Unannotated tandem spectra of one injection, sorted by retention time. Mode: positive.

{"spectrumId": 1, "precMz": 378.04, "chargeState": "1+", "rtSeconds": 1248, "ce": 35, "ions": [[309.96,100]]}

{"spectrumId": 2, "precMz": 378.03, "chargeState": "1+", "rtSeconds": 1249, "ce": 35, "ions": [[309.99,100]]}

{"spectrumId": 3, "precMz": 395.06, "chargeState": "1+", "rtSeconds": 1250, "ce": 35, "ions": [[185.13,6],[215.03,5],[233.05,100],[377.12,7]]}

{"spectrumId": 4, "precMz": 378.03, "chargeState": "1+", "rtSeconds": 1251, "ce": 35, "ions": [[309.98,100]]}

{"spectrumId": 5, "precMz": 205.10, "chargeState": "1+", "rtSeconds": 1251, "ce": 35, "ions": [[188.08,100]]}

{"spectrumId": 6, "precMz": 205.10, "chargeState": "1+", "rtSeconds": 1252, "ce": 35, "ions": [[188.06,100]]}

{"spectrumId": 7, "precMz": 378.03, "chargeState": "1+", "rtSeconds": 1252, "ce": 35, "ions": [[309.97,100]]}

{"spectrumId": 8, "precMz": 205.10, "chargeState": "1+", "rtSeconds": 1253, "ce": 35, "ions": [[188.09,100]]}

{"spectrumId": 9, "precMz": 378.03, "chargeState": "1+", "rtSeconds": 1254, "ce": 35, "ions": [[309.97,100]]}

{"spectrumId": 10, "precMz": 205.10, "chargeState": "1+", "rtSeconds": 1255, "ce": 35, "ions": [[188.09,100]]}

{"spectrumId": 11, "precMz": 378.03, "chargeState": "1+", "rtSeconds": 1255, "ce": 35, "ions": [[309.98,100]]}

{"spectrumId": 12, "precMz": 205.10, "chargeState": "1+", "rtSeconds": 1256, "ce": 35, "ions": [[188.08,100]]}

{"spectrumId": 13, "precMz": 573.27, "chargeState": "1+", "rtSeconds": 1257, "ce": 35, "ions": [[188.11,53],[205.13,100],[393.36,5],[411.20,2]]}

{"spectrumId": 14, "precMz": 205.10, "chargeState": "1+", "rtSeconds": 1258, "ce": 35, "ions": [[188.07,100]]}

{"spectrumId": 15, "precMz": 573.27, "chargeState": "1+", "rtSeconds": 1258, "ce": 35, "ions": [[188.07,54],[205.15,100],[393.27,7],[411.27,5],[529.23,4],[543.58,3],[555.19,5],[563.89,3]]}

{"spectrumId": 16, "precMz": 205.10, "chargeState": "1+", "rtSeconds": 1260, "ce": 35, "ions": [[188.09,100]]}

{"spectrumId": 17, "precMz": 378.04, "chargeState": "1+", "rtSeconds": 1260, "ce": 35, "ions": [[309.99,100]]}

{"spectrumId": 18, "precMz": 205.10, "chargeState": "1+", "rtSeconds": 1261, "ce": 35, "ions": [[188.07,100]]}

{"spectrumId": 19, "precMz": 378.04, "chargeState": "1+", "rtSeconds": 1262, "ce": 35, "ions": [[309.98,100]]}

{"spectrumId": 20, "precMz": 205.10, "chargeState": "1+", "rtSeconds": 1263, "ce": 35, "ions": [[188.07,100]]}

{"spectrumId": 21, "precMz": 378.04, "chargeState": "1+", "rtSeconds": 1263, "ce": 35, "ions": [[309.97,100]]}

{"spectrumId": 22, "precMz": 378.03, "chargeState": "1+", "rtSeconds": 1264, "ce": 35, "ions": [[309.95,100]]}

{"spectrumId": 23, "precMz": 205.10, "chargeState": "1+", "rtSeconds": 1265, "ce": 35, "ions": [[188.11,100]]}

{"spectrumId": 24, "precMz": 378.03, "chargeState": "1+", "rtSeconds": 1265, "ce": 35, "ions": [[309.98,100]]}

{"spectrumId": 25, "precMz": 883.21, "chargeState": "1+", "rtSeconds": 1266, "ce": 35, "ions": [[287.16,20],[407.10,52],[409.12,14],[425.12,54],[427.05,14],[437.11,16],[449.16,16],[551.17,16],[575.03,18],[579.00,28],[593.10,100],[713.09,20],[715.08,20],[731.17,16]]}

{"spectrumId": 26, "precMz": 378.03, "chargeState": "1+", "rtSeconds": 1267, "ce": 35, "ions": [[309.98,100]]}

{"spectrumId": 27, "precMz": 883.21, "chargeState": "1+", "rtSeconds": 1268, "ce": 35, "ions": [[287.05,21],[407.18,44],[425.09,46],[437.03,15],[449.19,15],[551.03,16],[574.98,15],[578.99,30],[592.95,100],[697.15,14],[713.11,20],[715.18,20],[731.10,20],[865.09,20]]}

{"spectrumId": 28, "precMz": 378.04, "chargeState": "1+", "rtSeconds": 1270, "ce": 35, "ions": [[309.97,100]]}

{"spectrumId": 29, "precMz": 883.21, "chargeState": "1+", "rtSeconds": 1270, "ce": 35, "ions": [[287.09,23],[407.12,47],[409.16,18],[425.11,49],[427.10,15],[437.12,17],[449.10,17],[551.09,17],[575.00,18],[579.05,34],[592.99,100],[713.04,25],[715.11,20],[731.00,17]]}

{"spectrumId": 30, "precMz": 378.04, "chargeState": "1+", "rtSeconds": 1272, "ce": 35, "ions": [[309.98,100]]}

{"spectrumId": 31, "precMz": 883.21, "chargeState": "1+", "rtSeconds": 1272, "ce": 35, "ions": [[287.11,18],[407.07,45],[409.18,15],[425.05,52],[427.09,18],[449.19,18],[551.04,16],[575.01,17],[578.96,32],[593.03,100],[713.03,23],[715.15,21],[731.03,17],[865.12,18]]}

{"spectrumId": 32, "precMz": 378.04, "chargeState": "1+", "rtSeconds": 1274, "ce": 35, "ions": [[309.96,100]]}

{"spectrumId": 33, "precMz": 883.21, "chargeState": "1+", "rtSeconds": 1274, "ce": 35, "ions": [[287.13,21],[407.17,49],[409.20,15],[425.13,61],[437.14,16],[449.19,15],[551.14,18],[575.07,19],[579.00,34],[593.10,100],[697.15,17],[713.01,21],[715.17,19],[731.11,19]]}

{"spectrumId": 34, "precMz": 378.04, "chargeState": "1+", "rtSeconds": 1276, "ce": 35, "ions": [[309.99,100]]}

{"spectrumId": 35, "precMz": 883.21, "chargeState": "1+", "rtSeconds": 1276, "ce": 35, "ions": [[287.15,19],[407.11,44],[409.10,15],[413.02,14],[425.04,49],[427.09,15],[449.19,18],[551.04,16],[575.01,16],[579.05,31],[592.91,100],[713.13,20],[715.07,21],[730.96,19]]}

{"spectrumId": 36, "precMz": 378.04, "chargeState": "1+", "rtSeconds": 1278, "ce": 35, "ions": [[309.98,100]]}

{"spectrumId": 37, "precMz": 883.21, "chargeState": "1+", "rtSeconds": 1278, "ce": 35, "ions": [[287.13,20],[407.11,47],[409.23,19],[425.10,62],[427.11,21],[437.03,17],[449.18,18],[575.10,17],[579.02,30],[592.93,100],[697.08,16],[713.10,27],[715.13,25],[730.99,18]]}

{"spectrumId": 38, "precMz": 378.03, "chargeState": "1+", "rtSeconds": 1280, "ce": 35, "ions": [[309.96,100]]}

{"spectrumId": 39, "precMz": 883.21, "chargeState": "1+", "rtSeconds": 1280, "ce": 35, "ions": [[287.12,21],[407.16,45],[409.08,15],[425.10,48],[427.09,20],[437.11,18],[551.12,14],[575.07,17],[579.04,26],[593.03,100],[595.03,21],[713.12,21],[715.12,26],[731.07,24]]}

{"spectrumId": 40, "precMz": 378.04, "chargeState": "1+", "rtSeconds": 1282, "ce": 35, "ions": [[309.96,100]]}

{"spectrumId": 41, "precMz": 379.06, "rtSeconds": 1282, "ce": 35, "ions": [[169.12,10],[215.02,18],[233.03,100],[310.00,20],[311.00,69],[361.07,37]]}

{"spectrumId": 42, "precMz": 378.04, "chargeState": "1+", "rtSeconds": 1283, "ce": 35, "ions": [[309.96,100]]}

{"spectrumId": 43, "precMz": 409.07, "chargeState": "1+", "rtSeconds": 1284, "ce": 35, "ions": [[185.07,3],[229.14,8],[247.05,100],[391.05,17]]}

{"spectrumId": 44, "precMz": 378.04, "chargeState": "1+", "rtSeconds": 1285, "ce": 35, "ions": [[309.95,100]]}

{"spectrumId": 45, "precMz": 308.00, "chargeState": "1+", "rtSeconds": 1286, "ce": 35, "ions": [[175.01,9],[180.16,3],[201.98,29],[208.07,8],[209.10,10],[216.10,2],[223.09,3],[237.98,2],[244.04,88],[245.04,13],[265.98,52],[280.03,100]]}

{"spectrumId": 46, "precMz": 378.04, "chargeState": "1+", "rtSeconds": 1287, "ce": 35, "ions": [[309.98,100]]}

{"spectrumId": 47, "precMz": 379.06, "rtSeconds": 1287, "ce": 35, "ions": [[169.13,10],[215.06,15],[233.02,100],[309.99,21],[310.97,72],[361.12,35]]}

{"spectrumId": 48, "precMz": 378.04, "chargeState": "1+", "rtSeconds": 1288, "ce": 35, "ions": [[309.97,100]]}

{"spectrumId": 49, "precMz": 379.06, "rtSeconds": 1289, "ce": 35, "ions": [[169.12,10],[215.03,16],[233.04,100],[309.97,24],[310.98,75],[361.14,33]]}

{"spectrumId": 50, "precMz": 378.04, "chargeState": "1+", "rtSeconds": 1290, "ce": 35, "ions": [[309.94,100]]}

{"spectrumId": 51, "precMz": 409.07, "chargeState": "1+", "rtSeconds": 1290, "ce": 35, "ions": [[185.09,3],[229.07,9],[247.04,100],[391.04,18]]}

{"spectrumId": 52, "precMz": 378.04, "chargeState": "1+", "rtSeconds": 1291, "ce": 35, "ions": [[309.98,100]]}

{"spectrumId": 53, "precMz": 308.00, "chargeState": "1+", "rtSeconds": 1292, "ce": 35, "ions": [[175.03,9],[180.06,3],[201.98,29],[208.07,8],[209.18,9],[222.96,2],[237.92,3],[244.05,88],[245.11,14],[265.96,52],[280.03,100]]}

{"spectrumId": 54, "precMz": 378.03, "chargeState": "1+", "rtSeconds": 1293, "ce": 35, "ions": [[309.99,100]]}

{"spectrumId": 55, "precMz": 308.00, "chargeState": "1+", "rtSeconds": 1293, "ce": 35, "ions": [[175.10,9],[180.16,4],[202.03,30],[208.10,7],[209.08,9],[216.02,2],[222.98,2],[238.04,3],[244.07,88],[245.14,13],[265.96,47],[280.00,100]]}

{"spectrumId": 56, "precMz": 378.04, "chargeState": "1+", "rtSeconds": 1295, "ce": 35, "ions": [[309.96,100]]}

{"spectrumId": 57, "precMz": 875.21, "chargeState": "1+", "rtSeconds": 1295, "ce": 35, "ions": [[303.10,100],[345.21,8],[447.23,3],[465.13,49],[507.17,3],[533.17,6],[551.04,25],[627.11,46],[695.16,3],[712.91,40],[743.97,4],[800.76,6],[857.15,2]]}

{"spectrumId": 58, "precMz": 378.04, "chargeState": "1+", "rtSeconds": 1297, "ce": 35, "ions": [[309.98,100]]}

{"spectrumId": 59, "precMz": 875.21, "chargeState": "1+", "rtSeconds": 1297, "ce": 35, "ions": [[303.08,100],[345.07,7],[447.17,4],[465.14,54],[507.14,2],[533.18,6],[551.03,26],[627.13,45],[695.14,3],[713.03,44],[743.87,3],[744.78,2],[800.32,4],[800.98,4]]}

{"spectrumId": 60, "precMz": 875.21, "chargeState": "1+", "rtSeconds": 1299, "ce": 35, "ions": [[303.09,100],[345.14,8],[447.16,3],[465.05,46],[507.08,3],[533.16,7],[551.04,25],[627.02,45],[694.99,3],[712.95,44],[744.59,2],[800.61,6]]}

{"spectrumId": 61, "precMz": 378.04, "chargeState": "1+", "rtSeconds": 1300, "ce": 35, "ions": [[309.98,100]]}

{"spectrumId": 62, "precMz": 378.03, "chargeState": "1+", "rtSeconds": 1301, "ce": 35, "ions": [[310.00,100]]}

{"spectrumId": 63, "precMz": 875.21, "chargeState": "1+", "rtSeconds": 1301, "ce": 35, "ions": [[303.12,100],[345.14,8],[447.23,3],[465.06,48],[507.21,2],[533.11,7],[551.01,24],[627.13,43],[695.18,4],[713.03,42],[744.05,4],[800.60,8]]}

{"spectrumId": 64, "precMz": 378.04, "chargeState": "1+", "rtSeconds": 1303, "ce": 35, "ions": [[309.97,100]]}

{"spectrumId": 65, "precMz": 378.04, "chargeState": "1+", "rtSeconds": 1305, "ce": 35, "ions": [[309.98,100]]}

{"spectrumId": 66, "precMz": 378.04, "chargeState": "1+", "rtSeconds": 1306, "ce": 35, "ions": [[309.96,100]]}

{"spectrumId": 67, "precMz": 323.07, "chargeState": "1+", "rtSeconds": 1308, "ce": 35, "ions": [[161.02,11],[185.04,100],[203.06,58],[305.11,3]]}

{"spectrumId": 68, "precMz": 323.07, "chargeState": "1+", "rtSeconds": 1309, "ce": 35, "ions": [[161.07,11],[185.07,100],[203.05,58],[305.09,3]]}

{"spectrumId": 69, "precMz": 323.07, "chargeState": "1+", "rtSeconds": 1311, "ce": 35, "ions": [[160.99,11],[185.12,100],[203.01,59],[305.16,3]]}

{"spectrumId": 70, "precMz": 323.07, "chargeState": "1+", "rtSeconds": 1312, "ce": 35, "ions": [[160.99,12],[185.01,100],[203.07,62],[305.16,3]]}

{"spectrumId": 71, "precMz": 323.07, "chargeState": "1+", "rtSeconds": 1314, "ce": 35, "ions": [[161.00,10],[185.10,100],[203.05,58],[305.19,3]]}

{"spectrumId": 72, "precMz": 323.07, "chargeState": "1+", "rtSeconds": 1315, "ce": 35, "ions": [[161.04,12],[185.05,100],[203.11,59],[305.15,2]]}

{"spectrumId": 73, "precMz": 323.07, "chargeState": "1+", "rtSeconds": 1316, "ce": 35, "ions": [[161.00,11],[185.12,100],[203.08,60],[305.14,3]]}

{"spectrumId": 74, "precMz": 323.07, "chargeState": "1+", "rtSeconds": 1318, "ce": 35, "ions": [[161.02,10],[185.07,100],[203.06,59],[305.17,3]]}

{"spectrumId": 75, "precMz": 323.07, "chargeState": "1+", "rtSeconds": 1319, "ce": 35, "ions": [[161.05,11],[185.12,100],[203.06,60],[305.15,3]]}

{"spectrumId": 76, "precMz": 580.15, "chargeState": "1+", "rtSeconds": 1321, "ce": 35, "ions": [[247.07,29],[248.18,16],[289.09,26],[290.09,16],[291.14,50],[292.14,39],[300.98,28],[302.02,17],[409.11,56],[410.11,83],[411.16,13],[412.20,15],[427.04,85],[428.04,100]]}

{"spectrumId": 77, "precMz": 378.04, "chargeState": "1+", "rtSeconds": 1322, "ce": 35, "ions": [[310.00,100]]}

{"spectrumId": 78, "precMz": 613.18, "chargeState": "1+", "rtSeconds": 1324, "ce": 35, "ions": [[397.22,11],[398.28,36],[399.34,55],[400.27,60],[438.20,16],[439.13,12],[449.14,26],[450.21,76],[451.22,100],[569.25,17],[577.09,26],[580.42,40],[594.29,12],[595.27,30]]}

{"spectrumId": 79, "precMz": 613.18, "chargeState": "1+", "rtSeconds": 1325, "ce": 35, "ions": [[367.40,10],[397.28,15],[398.27,39],[399.30,54],[400.36,55],[439.25,10],[448.27,12],[449.26,24],[450.23,65],[451.18,100],[569.33,20],[577.09,33],[580.19,36],[595.06,50]]}

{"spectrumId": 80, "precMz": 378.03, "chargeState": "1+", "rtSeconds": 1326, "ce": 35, "ions": [[309.99,100]]}

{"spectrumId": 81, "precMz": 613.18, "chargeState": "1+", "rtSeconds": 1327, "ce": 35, "ions": [[237.30,9],[397.28,17],[398.30,38],[399.29,58],[400.34,47],[438.25,11],[449.26,24],[450.32,78],[451.23,100],[569.23,24],[577.17,31],[580.22,36],[594.48,9],[595.26,38]]}

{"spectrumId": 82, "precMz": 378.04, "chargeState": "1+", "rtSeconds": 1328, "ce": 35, "ions": [[309.96,100]]}

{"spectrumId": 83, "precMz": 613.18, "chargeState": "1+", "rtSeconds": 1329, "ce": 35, "ions": [[368.24,14],[397.24,10],[398.17,32],[399.23,39],[400.27,37],[449.48,15],[450.27,51],[451.20,100],[452.31,11],[475.16,11],[559.26,12],[577.22,38],[580.26,24],[595.10,49]]}

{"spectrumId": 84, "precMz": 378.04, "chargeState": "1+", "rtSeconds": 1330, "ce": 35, "ions": [[309.99,100]]}

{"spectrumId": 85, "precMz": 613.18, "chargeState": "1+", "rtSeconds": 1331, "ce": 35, "ions": [[397.38,13],[398.30,41],[399.28,38],[400.29,37],[438.23,10],[448.09,14],[449.20,23],[450.20,62],[451.19,100],[452.33,15],[577.13,27],[580.37,27],[594.48,15],[595.21,33]]}

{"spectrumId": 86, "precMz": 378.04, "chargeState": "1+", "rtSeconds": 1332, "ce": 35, "ions": [[309.95,100]]}

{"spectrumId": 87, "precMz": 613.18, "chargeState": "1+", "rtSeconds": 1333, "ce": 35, "ions": [[398.26,37],[399.23,51],[400.32,41],[401.35,10],[439.20,18],[449.34,16],[450.29,60],[451.22,100],[475.08,11],[569.25,10],[577.13,29],[580.28,37],[581.44,10],[595.04,53]]}

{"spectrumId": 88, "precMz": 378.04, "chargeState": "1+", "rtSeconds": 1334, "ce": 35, "ions": [[309.98,100]]}

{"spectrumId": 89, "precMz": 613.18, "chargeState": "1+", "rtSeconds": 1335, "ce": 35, "ions": [[196.18,10],[197.04,10],[397.30,13],[398.28,34],[399.30,59],[400.35,51],[448.47,10],[449.37,22],[450.23,63],[451.18,100],[452.23,10],[577.18,12],[580.41,27],[594.94,23]]}

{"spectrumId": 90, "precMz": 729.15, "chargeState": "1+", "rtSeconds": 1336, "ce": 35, "ions": [[319.08,100],[361.12,9],[481.02,47],[549.04,7],[566.99,15],[710.13,6],[711.12,2]]}

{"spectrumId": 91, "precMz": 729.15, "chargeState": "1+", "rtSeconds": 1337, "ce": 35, "ions": [[319.10,100],[343.11,2],[361.13,9],[481.01,48],[549.10,7],[567.01,14],[710.11,3]]}

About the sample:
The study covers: Glycyrrhiza glabra, Glycyrrhiza pallidiflora, Glycyrrhiza uralensis
Mass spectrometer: LTQ-FT (Thermo Fisher Scientific)
Sample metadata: tissue: leaf; organism: Glycyrrhiza uralensis; isolate: KDRI2022_SE34_GU0001
Title: Comparison of leaf metabolits among Glycyrrhiza species
Repository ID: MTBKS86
